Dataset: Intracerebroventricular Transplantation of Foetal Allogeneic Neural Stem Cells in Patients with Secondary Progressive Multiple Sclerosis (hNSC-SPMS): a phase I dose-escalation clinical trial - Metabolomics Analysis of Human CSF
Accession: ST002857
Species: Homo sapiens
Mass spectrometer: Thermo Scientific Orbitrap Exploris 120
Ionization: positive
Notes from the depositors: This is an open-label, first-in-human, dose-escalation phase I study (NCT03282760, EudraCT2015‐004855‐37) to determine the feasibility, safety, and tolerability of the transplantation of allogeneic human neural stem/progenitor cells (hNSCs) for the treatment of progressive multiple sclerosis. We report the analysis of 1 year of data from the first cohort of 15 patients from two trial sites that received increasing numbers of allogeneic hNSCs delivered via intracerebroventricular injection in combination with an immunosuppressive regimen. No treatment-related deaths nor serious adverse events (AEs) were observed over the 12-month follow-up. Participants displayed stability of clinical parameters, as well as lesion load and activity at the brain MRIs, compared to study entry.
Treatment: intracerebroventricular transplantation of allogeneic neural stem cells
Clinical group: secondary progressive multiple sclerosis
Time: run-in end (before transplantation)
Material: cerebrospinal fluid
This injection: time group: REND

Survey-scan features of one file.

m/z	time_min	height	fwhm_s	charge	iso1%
114.5584	3.81	2.3e5	2	-	-
884.5107	3.81	2.3e5	2	-	-
391.2844	3.81	2.3e5	5	-	-
228.0075	3.81	2.1e5	2	-	-
300.5556	3.81	2.1e5	2	-	-
281.2475	3.81	1.7e5	2	-	-
188.0003	3.81	8.9e5	2	-	-
114.9643	3.81	8.2e5	6	-	-
271.9165	3.81	8.0e5	1	-	-
167.9864	3.81	7.8e5	1	-	-
184.0014	3.81	7.7e5	3	-	-
434.2735	3.81	7.7e5	1	-	-
169.9773	3.81	7.4e5	3	-	-
333.0473	3.81	6.1e5	2	2	65
428.2691	3.81	6.0e5	2	2	56
158.9861	3.81	6.0e5	5	-	-
188.9785	3.81	5.9e5	2	-	-
158.9722	3.81	5.5e5	2	-	-
432.2663	3.81	5.2e5	2	-	-
102.5358	3.81	5.2e5	2	-	-
108.5177	3.81	5.2e5	1	-	-
101.5090	3.81	5.1e5	2	-	-
444.7638	3.81	4.6e5	2	-	-
788.6115	3.81	4.6e5	4	-	-
335.1668	3.81	4.3e5	2	-	-
92.5035	3.81	4.1e5	2	-	-
133.5300	3.81	4.0e5	3	-	-
91.0277	3.81	4.0e5	1	-	-
161.9952	3.81	3.9e5	2	-	-
78.9991	3.81	3.8e5	2	-	-
445.7716	3.81	3.7e5	2	-	-
304.9027	3.81	3.7e5	1	-	-
130.0352	3.81	3.7e5	2	-	-
154.4857	3.81	3.7e5	1	-	-
798.5380	3.81	3.6e5	2	2	72
107.5175	3.81	3.5e5	3	-	-
872.5106	3.81	3.0e5	2	-	-
143.9968	3.81	2.9e5	2	-	-
120.0257	3.81	2.7e5	1	-	-
160.9698	3.81	2.7e5	3	-	-
177.9813	3.81	2.5e5	2	-	-
119.5162	3.81	2.3e5	2	-	-
169.0059	3.81	2.1e5	4	-	-
502.3302	3.81	1.9e5	4	-	-
478.3296	3.82	8.5e5	3	-	-
434.3060	3.82	8.3e5	3	2	43
132.0353	3.82	6.7e5	2	-	-
336.9098	3.82	5.9e5	2	-	-
119.5230	3.82	4.6e5	2	-	-
117.9596	3.82	4.5e5	7	-	-
122.9640	3.82	4.4e5	4	-	-
427.2611	3.82	4.2e5	2	-	-
155.9873	3.82	4.1e5	4	-	-
420.2662	3.82	3.9e5	2	-	-
175.4918	3.82	3.1e5	3	-	-
131.0223	3.82	2.8e5	4	-	-
423.7586	3.82	2.7e5	3	-	-
96.9609	3.82	2.6e5	8	-	-
69.9937	3.82	2.1e5	4	-	-
69.4949	3.82	2.0e5	3	-	-
434.7743	3.82	1.9e5	2	-	-
194.9750	3.82	8.7e5	2	-	-
139.0410	3.82	6.9e5	3	-	-
732.5546	3.82	6.5e5	4	1	41
151.9497	3.82	6.4e5	3	-	-
295.8832	3.82	5.1e5	2	-	-
125.5356	3.82	4.8e5	3	-	-
787.0387	3.82	4.3e5	2	-	-
566.6729	3.82	4.1e5	2	-	-
130.9582	3.82	3.9e5	2	-	-
340.9054	3.82	3.8e5	1	-	-
338.9065	3.82	3.4e5	2	-	-
129.9790	3.82	3.2e5	2	-	-
91.0087	3.82	3.1e5	3	-	-
731.6073	3.82	2.5e5	6	-	-
203.0810	3.82	2.5e5	2	-	-
411.7695	3.82	2.2e5	3	-	-
94.5025	3.83	8.9e5	3	-	-
413.7797	3.83	8.1e5	3	2	55
173.9817	3.83	7.2e5	3	-	-
153.9485	3.83	4.9e5	2	-	-
120.5257	3.83	3.6e5	3	-	-
506.3608	3.83	3.0e5	3	-	-
191.0012	3.83	2.7e5	1	-	-
184.4854	3.83	2.7e5	5	-	-
104.0084	3.83	2.4e5	3	-	-
399.2523	3.83	2.4e5	2	-	-
125.5296	3.83	2.1e5	4	-	-
121.9580	3.83	2.1e5	3	-	-
566.0024	3.83	1.8e5	2	-	-
433.2977	3.83	8.6e5	3	2	61
104.5072	3.83	6.9e5	4	-	-
178.9907	3.83	4.4e5	5	-	-
357.3014	3.83	3.4e5	4	-	-
114.5189	3.83	2.5e5	2	-	-
95.0031	3.83	2.5e5	2	-	-
425.7563	3.83	2.3e5	2	-	-
133.0329	3.83	2.1e5	3	-	-
103.0110	3.83	1.9e5	1	-	-
83.0605	3.83	1.8e5	4	-	-
